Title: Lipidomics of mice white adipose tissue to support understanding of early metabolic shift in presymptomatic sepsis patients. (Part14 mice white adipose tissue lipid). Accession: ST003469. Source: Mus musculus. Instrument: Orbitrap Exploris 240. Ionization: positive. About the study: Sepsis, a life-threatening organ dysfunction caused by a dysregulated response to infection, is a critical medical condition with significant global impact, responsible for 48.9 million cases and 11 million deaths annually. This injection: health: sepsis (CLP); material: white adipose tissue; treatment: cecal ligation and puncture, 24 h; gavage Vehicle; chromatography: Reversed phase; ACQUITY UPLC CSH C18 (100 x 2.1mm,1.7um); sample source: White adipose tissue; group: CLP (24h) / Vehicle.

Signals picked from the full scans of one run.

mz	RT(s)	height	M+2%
1134.254	794	2.9e6	105
768.553	794	1.9e6	-
703.482	794	1.9e6	-
797.961	794	1.5e6	-
830.612	794	1.2e6	-
832.610	794	1.1e6	-
840.649	795	2.9e6	-
592.567	795	2.5e6	-
819.603	795	1.5e6	-
1197.220	795	1.5e6	-
810.599	795	1.5e6	-
1060.255	795	3.0e6	37
1058.258	795	2.6e6	-
1194.220	795	1.7e6	-
680.564	795	1.5e6	-
1256.083	795	1.5e6	-
1323.008	795	1.4e6	-
821.352	795	1.3e6	-
650.571	795	1.2e6	-
227.452	795	9.4e5	-
368.425	795	8.8e5	-
637.469	796	1.9e6	-
624.237	796	1.6e6	-
238.099	796	7.4e5	-
772.585	797	3.2e6	-
766.570	797	1.7e6	-
785.580	797	1.2e6	-
786.601	797	1.2e6	-
844.997	797	1.2e6	-
775.906	797	1.1e6	-
761.563	797	1.0e6	-
709.503	797	9.1e5	-
696.649	797	6.1e5	-
526.432	797	4.4e5	-
1195.221	798	1.9e6	-
769.454	798	1.0e6	-
821.606	798	1.0e6	-
1299.344	798	9.3e5	-
792.588	798	8.3e5	-
837.616	798	8.3e5	-
1296.345	798	8.2e5	-
805.093	798	8.2e5	-
992.739	798	5.4e5	-
799.466	798	4.4e5	-
224.128	798	3.9e5	-
774.249	799	1.7e6	-
824.611	799	6.9e5	-
777.244	799	6.5e5	-
795.142	799	5.9e5	-
764.677	799	5.6e5	-
863.634	799	5.4e5	-
1015.264	799	5.3e5	-
798.256	799	5.2e5	-
1222.326	799	5.1e5	-
854.004	799	5.0e5	-
801.470	799	4.7e5	-
927.688	799	4.6e5	-
805.038	799	4.1e5	-
813.685	799	2.0e6	-
1115.335	799	1.1e6	-
806.598	799	8.6e5	-
660.555	799	8.1e5	-
790.475	799	7.8e5	-
839.620	799	7.7e5	-
846.626	799	6.2e5	-
778.910	799	6.1e5	-
819.487	799	5.8e5	-
808.476	799	5.4e5	-
782.243	799	5.1e5	-
846.750	799	5.0e5	-
765.900	799	4.9e5	-
821.106	799	4.9e5	-
753.560	799	4.7e5	-
830.732	799	4.5e5	-
800.256	799	4.3e5	-
759.897	799	3.8e5	-
831.695	800	2.8e6	-
811.602	800	9.2e5	-
776.616	800	7.7e5	-
797.588	800	7.7e5	-
848.620	800	7.6e5	-
772.457	800	7.0e5	-
767.568	800	7.0e5	-
808.593	800	6.8e5	-
784.022	800	6.6e5	-
839.368	800	6.0e5	-
762.897	800	5.1e5	-
665.514	800	4.7e5	-
962.515	800	4.4e5	-
828.611	800	3.1e5	-
805.679	801	7.9e5	-
814.486	801	5.5e5	-
1198.635	801	3.5e5	-
1286.047	801	6.5e5	-
985.730	801	5.6e5	-
788.471	801	5.4e5	-
775.575	801	5.0e5	-
824.278	801	4.8e5	-
785.466	801	4.3e5	-
704.619	802	1.6e6	-
